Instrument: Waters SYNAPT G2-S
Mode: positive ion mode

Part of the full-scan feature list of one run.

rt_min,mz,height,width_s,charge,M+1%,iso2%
6.36,354.156,7.3e2,22,-,-,-
6.36,319.235,4.8e2,14,-,-,-
6.36,289.180,4.0e2,9,-,-,-
6.38,293.212,1.1e3,6,-,-,-
6.38,239.166,8.8e2,10,-,-,-
6.38,294.243,8.1e2,44,-,-,-
6.38,226.217,7.0e2,35,-,-,-
6.38,732.548,6.4e2,5,-,-,-
6.38,335.274,5.6e2,8,-,-,-
6.38,266.221,4.9e2,8,-,-,-
6.38,348.255,4.8e2,17,-,-,-
6.38,163.149,4.8e2,13,-,-,-
6.38,179.991,3.7e2,12,-,-,-
6.40,137.096,5.6e2,12,-,-,-
6.40,243.212,5.3e2,12,-,-,-
6.40,427.971,5.1e2,16,-,-,-
6.40,230.191,5.0e2,6,-,-,-
6.40,309.254,4.3e2,11,-,-,-
6.40,401.049,4.3e2,12,-,-,-
6.40,147.117,3.8e2,9,-,-,-
6.42,357.172,8.2e2,20,-,-,-
6.42,265.187,6.7e2,9,-,-,-
6.42,308.218,6.5e2,11,-,-,-
6.42,212.202,6.4e2,7,-,-,-
6.42,202.005,4.3e2,10,-,-,-
6.42,317.003,3.9e2,13,-,-,-
6.42,187.149,3.7e2,21,-,-,-
6.44,232.207,7.3e2,40,-,-,-
6.44,229.002,7.1e2,40,-,-,-
6.44,285.043,6.2e2,25,-,-,-
6.44,253.075,6.2e2,15,-,-,-
6.44,315.021,6.0e2,50,-,-,-
6.44,478.965,5.7e2,23,-,-,-
6.44,335.180,5.4e2,8,-,-,-
6.44,209.161,4.9e2,11,-,-,-
6.44,171.120,4.6e2,23,-,-,-
6.44,318.243,4.4e2,6,-,-,-
6.44,355.169,3.8e2,11,-,-,-
6.44,391.068,3.6e2,9,-,-,-
6.46,335.225,9.1e2,18,-,-,-
6.46,307.239,8.8e2,44,-,-,-
6.46,307.190,8.2e2,51,-,-,-
6.46,235.170,6.5e2,13,-,-,-
6.46,293.020,6.3e2,25,-,-,-
6.46,139.989,5.9e2,40,-,-,-
6.46,311.272,4.2e2,6,-,-,-
6.46,218.157,3.8e2,10,-,-,-
6.48,226.053,1.1e3,6,-,-,-
6.48,242.099,1.0e3,8,-,-,-
6.48,295.232,8.4e2,12,-,-,-
6.48,467.353,7.8e2,13,-,-,-
6.48,404.953,6.8e2,79,-,-,-
6.48,283.118,5.3e2,17,-,-,-
6.48,832.513,4.9e2,13,-,-,-
6.48,336.253,4.7e2,6,-,-,-
6.48,293.178,4.4e2,6,-,-,-
6.48,243.017,3.8e2,11,-,-,-
6.48,336.222,3.1e2,26,-,-,-
6.50,370.296,1.2e3,23,-,-,-
6.50,385.005,9.2e2,15,-,-,-
6.50,403.015,8.8e2,17,-,-,-
6.50,373.054,7.8e2,14,-,-,-
6.50,349.199,6.1e2,12,-,-,-
6.50,133.094,5.1e2,24,-,-,-
6.51,279.094,1.2e3,24,-,-,-
6.51,339.158,8.6e2,25,-,-,-
6.51,358.169,8.1e2,10,-,-,-
6.51,342.255,6.0e2,9,-,-,-
6.51,325.154,4.6e2,5,-,-,-
6.51,313.249,4.3e2,8,-,-,-
6.51,227.209,4.1e2,8,-,-,-
6.51,138.964,4.0e2,12,-,-,-
6.51,284.980,3.9e2,9,-,-,-
6.53,291.196,1.0e3,53,-,-,-
6.53,351.216,6.0e2,7,-,-,-
6.53,480.944,4.0e2,8,-,-,-
6.53,586.440,3.3e2,5,-,-,-
6.55,267.202,6.8e2,43,-,-,-
6.56,288.976,1.1e3,39,-,-,-
6.56,252.216,9.6e2,40,-,-,-
6.56,333.207,8.5e2,32,-,-,-
6.56,386.291,8.3e2,46,-,-,-
6.56,313.133,7.6e2,19,-,-,-
6.56,258.854,5.5e2,18,-,-,-
6.56,357.204,5.4e2,8,-,-,-
6.56,180.140,4.3e2,14,-,-,-
6.56,387.271,3.9e2,10,-,-,-
6.58,271.114,7.6e2,6,-,-,-
6.58,311.224,6.0e2,23,-,-,-
6.58,292.193,5.8e2,19,-,-,-
6.58,272.939,5.0e2,12,-,-,-
6.58,309.251,4.8e2,9,-,-,-
6.58,193.160,3.9e2,28,-,-,-
6.60,293.260,8.4e2,15,-,-,-
6.60,320.224,7.2e2,19,-,-,-
6.60,296.144,6.1e2,26,-,-,-
6.60,344.978,5.7e2,17,-,-,-
6.60,396.265,4.8e2,7,-,-,-
6.60,515.399,4.5e2,18,-,-,-
6.60,387.062,4.2e2,10,-,-,-
